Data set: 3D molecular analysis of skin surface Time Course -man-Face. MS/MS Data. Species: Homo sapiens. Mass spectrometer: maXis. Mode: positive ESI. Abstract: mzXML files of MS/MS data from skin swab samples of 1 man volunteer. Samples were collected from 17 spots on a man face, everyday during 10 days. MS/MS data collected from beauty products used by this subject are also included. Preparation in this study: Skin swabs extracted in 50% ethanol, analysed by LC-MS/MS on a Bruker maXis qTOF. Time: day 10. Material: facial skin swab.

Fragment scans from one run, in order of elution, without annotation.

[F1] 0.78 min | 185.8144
[115.0603, 100]
[117.0748, 40]
[118.0740, 55]
[126.0909, 45]
[142.8954, 32]
[143.0768, 59]
[143.9990, 47]
[144.0755, 39]
[145.9305, 49]
[146.0613, 92]
[152.0596, 24]
[167.1058, 44]
[170.0595, 40]

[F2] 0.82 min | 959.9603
[188.0820, 27]
[406.0503, 20]
[525.2429, 23]
[610.7578, 25]
[621.8948, 23]
[624.9261, 26]
[634.8264, 24]
[670.9658, 19]
[714.9702, 21]
[747.5786, 17]
[944.0112, 39]
[953.5258, 24]
[957.9929, 28]
[959.9719, 100]

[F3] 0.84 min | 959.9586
[456.1849, 23]
[458.7390, 24]
[587.6315, 23]
[620.2675, 20]
[710.7504, 36]
[769.9675, 19]
[778.0461, 21]
[791.0295, 40]
[819.1061, 26]
[852.2855, 25]
[897.5055, 21]
[921.1396, 23]
[957.9585, 26]
[959.9703, 100]

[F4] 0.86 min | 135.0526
[106.9865, 37]
[114.9865, 24]
[115.9639, 49]
[116.0604, 32]
[116.9777, 36]
[121.0422, 27]
[135.0537, 100]

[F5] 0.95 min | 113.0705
[103.0724, 32]
[111.0322, 100]

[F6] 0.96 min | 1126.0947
[188.0726, 32]
[189.0683, 24]
[203.1384, 23]
[203.1866, 35]
[205.0941, 100]
[650.9636, 25]
[759.6302, 29]
[846.5422, 24]
[879.2105, 23]
[884.1747, 38]
[922.0101, 24]
[922.9702, 23]
[926.8016, 27]
[943.9860, 25]

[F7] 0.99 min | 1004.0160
[365.8868, 25]
[413.2766, 25]
[451.3177, 22]
[490.8701, 27]
[649.3702, 21]
[675.1991, 21]
[722.3162, 22]
[759.0107, 31]
[763.4366, 28]
[853.9361, 28]
[874.4783, 31]
[894.2406, 31]
[943.9919, 100]
[944.2242, 23]

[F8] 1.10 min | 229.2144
[99.0807, 49]
[116.0765, 54]
[118.0847, 40]
[135.1171, 48]
[184.1193, 43]
[186.9862, 40]
[191.1789, 51]
[192.1792, 39]
[198.1458, 44]
[209.1882, 44]
[211.1056, 40]
[227.0935, 39]
[227.1283, 40]
[229.2156, 100]

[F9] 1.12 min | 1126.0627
[132.0874, 32]
[144.9484, 26]
[188.0737, 76]
[203.0535, 27]
[205.0987, 100]
[206.1194, 24]
[400.9726, 25]
[493.9886, 38]
[715.7949, 22]
[845.9814, 27]
[898.4779, 29]
[922.9848, 23]
[943.9870, 26]
[1126.0475, 23]

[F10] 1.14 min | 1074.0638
[130.0889, 50]
[154.0969, 50]
[157.0526, 36]
[157.0853, 100]
[249.0623, 53]
[269.0054, 44]
[283.1080, 37]
[352.2540, 46]
[385.6779, 38]
[704.2654, 37]
[761.0359, 40]
[864.3206, 40]
[902.7485, 41]
[930.1016, 46]

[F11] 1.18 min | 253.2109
[97.0996, 41]
[120.0763, 35]
[121.1035, 35]
[185.9805, 27]
[193.9129, 28]
[198.9254, 39]
[212.9529, 33]
[217.1880, 37]
[219.2019, 22]
[220.2129, 43]
[234.9421, 46]
[237.2245, 100]
[251.0860, 48]
[251.1080, 43]

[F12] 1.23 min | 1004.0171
[249.0653, 32]
[399.1532, 20]
[581.9617, 31]
[698.9564, 21]
[765.8749, 20]
[827.6783, 24]
[848.0142, 18]
[865.3737, 21]
[893.5267, 22]
[943.9929, 100]
[944.1143, 33]
[944.9767, 18]
[945.0222, 21]
[961.2842, 28]
